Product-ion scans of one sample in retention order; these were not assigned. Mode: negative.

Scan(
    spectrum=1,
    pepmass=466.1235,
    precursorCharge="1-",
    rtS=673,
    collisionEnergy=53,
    peakList=[(79.9576, 100), (124.0085, 68), (183.9184, 3), (188.0560, 3), (188.9958, 3), (466.1232, 6)]
)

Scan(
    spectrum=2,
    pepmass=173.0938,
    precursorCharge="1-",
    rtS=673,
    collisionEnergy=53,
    peakList=[(86.5700, 9), (88.3545, 9), (154.9482, 18), (158.6161, 12), (173.0940, 100)]
)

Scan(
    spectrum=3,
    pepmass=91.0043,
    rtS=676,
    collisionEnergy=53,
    peakList=[(52.6381, 72), (55.6496, 90), (55.6527, 100)]
)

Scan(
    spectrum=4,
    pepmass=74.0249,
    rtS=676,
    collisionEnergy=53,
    peakList=[(50.9512, 1), (74.0250, 100)]
)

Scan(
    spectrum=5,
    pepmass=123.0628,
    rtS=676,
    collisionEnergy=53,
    peakList=[(70.0103, 2), (75.0131, 54), (77.0288, 100), (79.9577, 18), (91.9727, 3), (91.9776, 3), (123.0628, 36)]
)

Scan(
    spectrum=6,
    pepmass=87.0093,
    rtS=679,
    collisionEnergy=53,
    peakList=[(50.3705, 12), (84.1204, 14), (85.1607, 16), (87.0095, 100)]
)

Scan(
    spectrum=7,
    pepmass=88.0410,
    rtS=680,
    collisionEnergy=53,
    peakList=[(56.5072, 3), (73.8187, 3), (88.0411, 100)]
)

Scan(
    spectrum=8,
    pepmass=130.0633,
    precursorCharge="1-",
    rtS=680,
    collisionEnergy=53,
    peakList=[(52.0455, 3), (74.0248, 4), (88.0410, 100), (88.8947, 4), (95.8791, 4), (128.0365, 9)]
)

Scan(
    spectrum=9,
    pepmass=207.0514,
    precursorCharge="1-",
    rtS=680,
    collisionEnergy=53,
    peakList=[(51.1195, 79), (60.4707, 86), (67.1136, 97), (75.7737, 91), (111.2535, 89), (113.3059, 99), (120.2546, 100), (128.1171, 92), (134.1845, 95)]
)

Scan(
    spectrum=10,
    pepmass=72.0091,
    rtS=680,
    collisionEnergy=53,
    peakList=[(60.6177, 40), (72.0093, 100)]
)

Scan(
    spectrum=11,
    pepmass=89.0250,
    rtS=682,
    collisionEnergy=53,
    peakList=[(71.0140, 3), (87.0095, 2), (89.0252, 100)]
)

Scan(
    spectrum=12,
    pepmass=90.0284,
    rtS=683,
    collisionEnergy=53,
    peakList=[(53.9896, 4), (90.0284, 100)]
)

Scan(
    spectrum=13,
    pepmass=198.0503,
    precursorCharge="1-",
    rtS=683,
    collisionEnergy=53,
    peakList=[(88.0411, 100), (112.0536, 3), (130.0635, 12), (175.0102, 2)]
)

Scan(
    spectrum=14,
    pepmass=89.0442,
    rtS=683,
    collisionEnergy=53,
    peakList=[(71.0140, 100), (87.0093, 68)]
)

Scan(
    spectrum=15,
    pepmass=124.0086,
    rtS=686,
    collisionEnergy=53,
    peakList=[(79.9577, 100), (124.0087, 48)]
)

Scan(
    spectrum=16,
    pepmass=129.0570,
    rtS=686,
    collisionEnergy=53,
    peakList=[(78.7726, 61), (79.8804, 51), (83.4325, 52), (91.9737, 100), (102.9073, 52), (111.5546, 55), (111.7022, 63)]
)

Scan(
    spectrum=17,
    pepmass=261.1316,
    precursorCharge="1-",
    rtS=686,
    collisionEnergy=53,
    peakList=[(50.8827, 43), (76.7951, 50), (77.8917, 45), (81.1406, 54), (88.0411, 100), (102.6286, 54), (103.5859, 48)]
)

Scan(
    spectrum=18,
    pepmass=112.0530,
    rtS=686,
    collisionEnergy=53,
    peakList=[(51.1720, 6), (59.6107, 6), (61.7451, 5), (63.7039, 5), (66.7888, 6), (67.8845, 6), (97.0293, 20), (100.1453, 6), (112.0531, 100)]
)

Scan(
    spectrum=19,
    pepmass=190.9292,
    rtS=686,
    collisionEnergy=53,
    peakList=[(65.0715, 79), (67.6574, 94), (71.7622, 89), (102.9498, 100)]
)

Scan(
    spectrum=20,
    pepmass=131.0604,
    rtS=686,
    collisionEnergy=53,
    peakList=[(88.0411, 47), (89.0386, 19), (89.0444, 100), (91.9746, 13), (124.0326, 14)]
)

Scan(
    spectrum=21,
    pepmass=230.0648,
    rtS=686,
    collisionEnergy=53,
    peakList=[(74.0251, 90), (115.1103, 73), (118.0524, 100), (153.8026, 60)]
)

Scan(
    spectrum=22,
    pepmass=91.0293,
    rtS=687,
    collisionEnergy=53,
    peakList=[(53.8451, 24), (53.9147, 23), (55.2952, 27), (62.9394, 33), (63.5666, 27), (68.1081, 26), (91.0294, 100)]
)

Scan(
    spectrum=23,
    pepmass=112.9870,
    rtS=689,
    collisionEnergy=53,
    peakList=[(55.0339, 15), (68.9960, 19), (75.9795, 19), (84.9913, 100), (85.0299, 18), (102.9378, 17)]
)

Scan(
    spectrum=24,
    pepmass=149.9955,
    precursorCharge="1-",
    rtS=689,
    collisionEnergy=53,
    peakList=[(73.9141, 65), (91.9725, 72), (101.1007, 67), (106.0055, 68), (149.9949, 100)]
)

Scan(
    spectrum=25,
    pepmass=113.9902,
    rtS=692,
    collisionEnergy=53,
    peakList=[(59.0005, 43), (91.9763, 100), (111.9531, 61)]
)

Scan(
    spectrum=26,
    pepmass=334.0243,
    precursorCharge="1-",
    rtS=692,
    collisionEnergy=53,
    peakList=[(73.0738, 24), (91.9749, 100), (308.1200, 29), (308.2450, 26)]
)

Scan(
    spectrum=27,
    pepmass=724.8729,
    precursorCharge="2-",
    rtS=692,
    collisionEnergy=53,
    peakList=[(112.9871, 100), (180.9738, 6), (248.9602, 5), (316.9476, 8), (384.9350, 7), (452.9232, 30), (520.9108, 19), (588.8986, 40), (656.8859, 8), (724.8750, 5), (792.8608, 2), (860.8499, 2)]
)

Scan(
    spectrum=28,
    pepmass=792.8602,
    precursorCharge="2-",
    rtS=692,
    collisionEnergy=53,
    peakList=[(112.9871, 100), (180.9739, 10), (248.9606, 10), (316.9481, 7), (384.9353, 10), (452.9226, 12), (520.9103, 47), (588.8984, 31), (656.8865, 58), (724.8742, 15), (792.8611, 10), (860.8415, 4), (928.8358, 4), (996.8253, 5), (1064.8165, 3), (1132.8129, 4), (1200.7891, 2)]
)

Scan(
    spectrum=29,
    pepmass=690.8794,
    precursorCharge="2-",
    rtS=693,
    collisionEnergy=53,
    peakList=[(104.1945, 3), (106.4185, 3), (112.9872, 100), (125.4849, 4), (180.9742, 9), (238.0504, 4), (248.9612, 11), (292.4869, 4), (316.9485, 11), (384.9355, 13), (452.9238, 12), (520.9091, 17), (588.8951, 12), (636.7906, 4), (656.8868, 12), (713.5301, 4), (724.8781, 9), (792.8575, 8), (860.8447, 10), (928.8349, 7), (1241.9355, 5)]
)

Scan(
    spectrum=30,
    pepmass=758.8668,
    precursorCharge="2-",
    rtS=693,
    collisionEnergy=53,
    peakList=[(112.9871, 100), (180.9739, 12), (248.9610, 17), (316.9479, 10), (384.9353, 9), (452.9233, 9), (520.9110, 8), (588.8959, 11), (656.8845, 10), (724.8741, 11), (792.8610, 12), (860.8476, 10), (928.8347, 9), (996.8231, 10), (1064.8202, 7), (1132.7948, 4), (1200.7761, 3)]
)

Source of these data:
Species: Rattus norvegicus
Acquired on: Thermo Q Exactive Orbitrap
Treatment: vehicle (saline)
Time: 3 weeks treatment
Material: serum
Health: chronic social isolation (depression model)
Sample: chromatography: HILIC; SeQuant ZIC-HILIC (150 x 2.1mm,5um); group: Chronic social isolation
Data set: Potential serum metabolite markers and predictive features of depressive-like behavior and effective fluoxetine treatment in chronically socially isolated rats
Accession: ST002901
